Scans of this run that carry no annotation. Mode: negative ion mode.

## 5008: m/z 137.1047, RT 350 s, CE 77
m/z (Th)|Intensity
46.0017|5
137.1048|999

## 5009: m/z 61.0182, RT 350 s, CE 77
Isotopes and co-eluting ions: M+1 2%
m/z (Th)|Intensity
61.0182|999

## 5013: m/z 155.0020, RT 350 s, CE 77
m/z (Th)|Intensity
75.0375|242
103.0329|186
111.0203|999

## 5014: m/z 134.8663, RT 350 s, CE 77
m/z (Th)|Intensity
83.0915|20
100.0779|22
134.8656|999

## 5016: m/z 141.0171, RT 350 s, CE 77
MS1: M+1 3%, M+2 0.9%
m/z (Th)|Intensity
59.0139|999

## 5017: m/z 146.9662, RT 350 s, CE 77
m/z (Th)|Intensity
45.9935|35
61.9885|999
71.0505|46
82.9645|36

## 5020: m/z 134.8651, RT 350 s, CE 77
m/z (Th)|Intensity
74.9159|18
83.0231|22
84.1198|22
134.8656|999

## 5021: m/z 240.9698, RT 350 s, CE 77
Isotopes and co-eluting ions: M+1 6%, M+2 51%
m/z (Th)|Intensity
59.0139|999
67.0954|79
71.9613|119
199.1496|87

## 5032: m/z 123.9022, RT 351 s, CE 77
m/z (Th)|Intensity
53.1045|71
67.5623|70
88.5317|78
121.2464|66
123.9024|999

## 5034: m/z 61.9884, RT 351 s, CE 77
m/z (Th)|Intensity
45.9935|67
61.9885|999

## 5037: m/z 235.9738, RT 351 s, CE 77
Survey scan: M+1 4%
m/z (Th)|Intensity
59.0139|999
70.0972|89
192.1162|122

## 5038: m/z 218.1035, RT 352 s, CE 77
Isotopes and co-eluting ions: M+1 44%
m/z (Th)|Intensity
59.0141|344
71.0505|215
88.0405|999
146.0827|553
218.1045|158

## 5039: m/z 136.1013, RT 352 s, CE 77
m/z (Th)|Intensity
47.2668|95
76.3110|126
90.3847|102
100.7719|114
104.2066|107
136.1007|999

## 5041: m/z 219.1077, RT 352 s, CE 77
m/z (Th)|Intensity
59.0141|181
81.7879|128
100.0048|139
137.1050|999
203.5532|138

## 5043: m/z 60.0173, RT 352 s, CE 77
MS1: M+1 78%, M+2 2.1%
m/z (Th)|Intensity
59.0141|5
60.0173|999

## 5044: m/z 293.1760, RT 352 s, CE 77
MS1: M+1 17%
m/z (Th)|Intensity
71.0140|79
129.9888|35
192.1174|65
193.1602|60
197.2250|31
218.1234|32
220.1469|513
221.1549|999
236.1056|635
278.0970|32

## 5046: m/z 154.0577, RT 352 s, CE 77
m/z (Th)|Intensity
47.9995|999
154.0577|32

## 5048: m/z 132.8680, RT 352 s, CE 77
m/z (Th)|Intensity
41.9835|17
45.9171|18
71.0140|24
132.8681|999

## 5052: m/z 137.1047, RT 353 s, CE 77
m/z (Th)|Intensity
136.8630|70
137.1048|999
137.1326|8

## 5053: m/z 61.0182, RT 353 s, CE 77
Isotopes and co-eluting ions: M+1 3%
m/z (Th)|Intensity
61.0182|999

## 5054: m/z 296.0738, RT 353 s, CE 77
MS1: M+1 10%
m/z (Th)|Intensity
50.8318|108
61.9884|999
71.7475|106
98.4251|90
185.9211|94
283.3618|95
291.6397|96

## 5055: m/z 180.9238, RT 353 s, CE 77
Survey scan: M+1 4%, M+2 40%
m/z (Th)|Intensity
83.0251|999
95.0822|145
102.0360|137
148.1539|135
180.9243|242

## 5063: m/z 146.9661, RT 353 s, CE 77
m/z (Th)|Intensity
61.9885|999
71.0505|48
75.8760|33
86.0646|36

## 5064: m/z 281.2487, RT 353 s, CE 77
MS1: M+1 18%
m/z (Th)|Intensity
58.3849|89
281.2487|999

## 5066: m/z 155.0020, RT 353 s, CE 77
m/z (Th)|Intensity
40.6188|705
40.7903|819
45.6199|717
45.7720|791
51.1446|771
59.8766|999
60.6803|756
61.3849|787
79.7227|829
88.2648|896
131.9709|802

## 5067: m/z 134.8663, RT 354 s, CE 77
m/z (Th)|Intensity
49.5929|21
65.2684|20
94.3146|23
105.7155|18
134.8656|999

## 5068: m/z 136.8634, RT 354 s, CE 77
m/z (Th)|Intensity
85.9916|55
93.0353|61
136.8631|999

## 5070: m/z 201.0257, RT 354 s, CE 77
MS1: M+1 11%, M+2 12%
m/z (Th)|Intensity
59.0139|999
157.0360|67
201.0262|92

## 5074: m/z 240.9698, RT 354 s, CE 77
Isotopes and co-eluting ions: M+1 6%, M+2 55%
m/z (Th)|Intensity
59.0139|999
83.8742|75
117.0478|81

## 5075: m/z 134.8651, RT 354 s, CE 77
m/z (Th)|Intensity
62.8863|22
105.5602|19
115.5503|19
134.8655|999

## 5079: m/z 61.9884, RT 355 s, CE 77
m/z (Th)|Intensity
45.9935|71
61.9885|999

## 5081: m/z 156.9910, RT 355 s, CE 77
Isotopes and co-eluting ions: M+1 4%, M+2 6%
m/z (Th)|Intensity
59.0140|999
60.3368|50
65.6207|54
68.6725|52

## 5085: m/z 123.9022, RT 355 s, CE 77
m/z (Th)|Intensity
40.8335|98
49.0722|91
56.3190|88
101.1165|96
123.9022|999

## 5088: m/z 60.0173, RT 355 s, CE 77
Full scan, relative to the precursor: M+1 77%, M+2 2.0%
m/z (Th)|Intensity
60.0173|999

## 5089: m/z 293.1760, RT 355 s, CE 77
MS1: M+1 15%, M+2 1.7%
m/z (Th)|Intensity
71.0141|69
115.9029|30
123.1337|31
192.1168|64
193.1594|48
220.1470|414
221.1548|999
236.1057|577

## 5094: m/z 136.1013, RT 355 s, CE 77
m/z (Th)|Intensity
41.5916|130
42.3366|117
44.8804|116
56.5514|125
62.8401|126
64.9574|120
94.2376|137
95.2812|130
136.1008|999

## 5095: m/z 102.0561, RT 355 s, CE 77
m/z (Th)|Intensity
74.3215|346
102.0565|999

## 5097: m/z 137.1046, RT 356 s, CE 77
m/z (Th)|Intensity
46.0017|5
90.0956|7
93.0347|6
137.1048|999

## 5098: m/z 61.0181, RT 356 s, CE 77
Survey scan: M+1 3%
m/z (Th)|Intensity
61.0182|999

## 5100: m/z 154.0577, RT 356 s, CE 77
m/z (Th)|Intensity
47.9995|999
105.0514|27
154.0578|22

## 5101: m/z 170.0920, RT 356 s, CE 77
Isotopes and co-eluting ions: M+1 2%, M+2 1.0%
m/z (Th)|Intensity
42.0050|90
72.0092|539
153.0653|999
170.0919|640

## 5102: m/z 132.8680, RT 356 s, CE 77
m/z (Th)|Intensity
57.0346|27
71.0142|30
132.8681|999

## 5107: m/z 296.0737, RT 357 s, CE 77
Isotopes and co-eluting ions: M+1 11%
m/z (Th)|Intensity
61.9885|999
110.2380|218
123.4240|227

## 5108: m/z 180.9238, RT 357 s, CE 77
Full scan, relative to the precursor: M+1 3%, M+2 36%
m/z (Th)|Intensity
55.3243|112
83.0251|999
112.9222|135
113.6943|106
134.2765|135
180.9240|158

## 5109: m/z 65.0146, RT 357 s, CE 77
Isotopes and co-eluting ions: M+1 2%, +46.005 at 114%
m/z (Th)|Intensity
40.8643|60
65.0147|999

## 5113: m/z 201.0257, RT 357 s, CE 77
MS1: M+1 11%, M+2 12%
m/z (Th)|Intensity
59.0139|999
157.0358|72
201.0260|91

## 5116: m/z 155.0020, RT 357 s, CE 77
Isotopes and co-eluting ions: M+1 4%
m/z (Th)|Intensity
46.2635|885
50.7760|920
54.2984|857
76.7931|999
83.7840|946
90.0397|905
120.6909|901
138.1560|831

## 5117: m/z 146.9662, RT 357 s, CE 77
m/z (Th)|Intensity
61.9885|999
71.0504|125
130.0273|53

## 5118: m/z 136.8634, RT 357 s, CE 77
m/z (Th)|Intensity
89.0224|55
136.8632|999

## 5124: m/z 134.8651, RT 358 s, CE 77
m/z (Th)|Intensity
59.3758|17
71.9431|19
81.8262|17
119.0259|18
125.6802|25
134.8656|999

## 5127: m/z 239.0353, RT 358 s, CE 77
m/z (Th)|Intensity
61.9885|999
74.5230|100
78.8995|130
145.0707|130

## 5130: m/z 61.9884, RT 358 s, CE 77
m/z (Th)|Intensity
45.9935|65
61.9885|999

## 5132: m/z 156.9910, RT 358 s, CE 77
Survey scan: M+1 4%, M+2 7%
m/z (Th)|Intensity
59.0139|999
67.9438|47

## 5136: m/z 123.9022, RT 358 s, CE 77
m/z (Th)|Intensity
40.9267|69
56.5448|78
59.8243|70
123.9023|999

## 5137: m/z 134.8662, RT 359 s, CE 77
m/z (Th)|Intensity
49.4068|21
130.3485|22
134.8655|999

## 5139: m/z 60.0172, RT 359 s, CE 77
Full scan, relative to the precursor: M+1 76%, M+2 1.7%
m/z (Th)|Intensity
60.0173|999

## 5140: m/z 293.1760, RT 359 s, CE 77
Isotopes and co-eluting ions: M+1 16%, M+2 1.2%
m/z (Th)|Intensity
71.0137|67
98.8572|37
136.0892|49
192.1161|75
193.1584|58
220.1467|601
221.1548|999
236.1054|572

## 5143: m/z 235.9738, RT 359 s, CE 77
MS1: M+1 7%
m/z (Th)|Intensity
59.0140|999
61.9885|58
132.9700|86
154.0576|73

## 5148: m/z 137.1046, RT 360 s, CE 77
m/z (Th)|Intensity
93.0351|11
93.0462|5
137.1047|999

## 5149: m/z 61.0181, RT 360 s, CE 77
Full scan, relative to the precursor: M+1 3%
m/z (Th)|Intensity
61.0182|999

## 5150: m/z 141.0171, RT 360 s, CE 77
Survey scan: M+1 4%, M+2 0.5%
m/z (Th)|Intensity
59.0139|999

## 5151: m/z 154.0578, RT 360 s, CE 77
m/z (Th)|Intensity
47.9995|999
105.0512|20
154.0579|33

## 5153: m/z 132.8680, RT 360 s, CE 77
m/z (Th)|Intensity
66.9428|18
71.0139|42
75.8922|20
132.8681|999

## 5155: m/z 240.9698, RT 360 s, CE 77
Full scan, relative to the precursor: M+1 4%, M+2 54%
m/z (Th)|Intensity
59.0139|999
189.0285|85

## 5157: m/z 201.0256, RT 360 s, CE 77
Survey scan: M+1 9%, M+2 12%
m/z (Th)|Intensity
59.0139|999
157.0363|72
201.0253|81

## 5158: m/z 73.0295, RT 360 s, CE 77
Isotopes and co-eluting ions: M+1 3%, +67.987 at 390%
m/z (Th)|Intensity
73.0296|999

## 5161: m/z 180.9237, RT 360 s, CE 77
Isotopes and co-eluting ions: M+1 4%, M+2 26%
m/z (Th)|Intensity
41.9867|165
47.0550|191
62.0371|169
83.0250|999
112.9228|302
113.8385|186
155.0074|173
165.1726|175
180.9243|347

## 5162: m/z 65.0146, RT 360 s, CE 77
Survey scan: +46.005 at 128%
m/z (Th)|Intensity
65.0147|999

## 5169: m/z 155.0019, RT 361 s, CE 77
m/z (Th)|Intensity
68.2009|833
79.7893|860
104.3214|976
144.0503|999

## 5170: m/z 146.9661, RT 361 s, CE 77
m/z (Th)|Intensity
61.9885|999
71.0505|178
93.9925|69
128.0481|64

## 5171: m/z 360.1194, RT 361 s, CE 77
m/z (Th)|Intensity
82.4472|810
93.7169|999
96.6193|888
124.3728|893
248.0761|865
324.3203|816
342.9771|950

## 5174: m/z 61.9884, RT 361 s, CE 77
m/z (Th)|Intensity
45.9935|67
61.9885|999

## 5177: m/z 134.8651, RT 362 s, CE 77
m/z (Th)|Intensity
69.3509|21
134.8655|999

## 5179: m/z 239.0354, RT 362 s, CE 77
m/z (Th)|Intensity
61.9884|999
65.0263|44
66.0852|40
94.9711|55
229.0507|44

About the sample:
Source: Escherichia coli
Acquired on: Thermo Orbitrap Exploris 240
Dose: 4x MIC
Strain: clinical isolate
Material: bacterial cell pellet
Time: 0 h
Study: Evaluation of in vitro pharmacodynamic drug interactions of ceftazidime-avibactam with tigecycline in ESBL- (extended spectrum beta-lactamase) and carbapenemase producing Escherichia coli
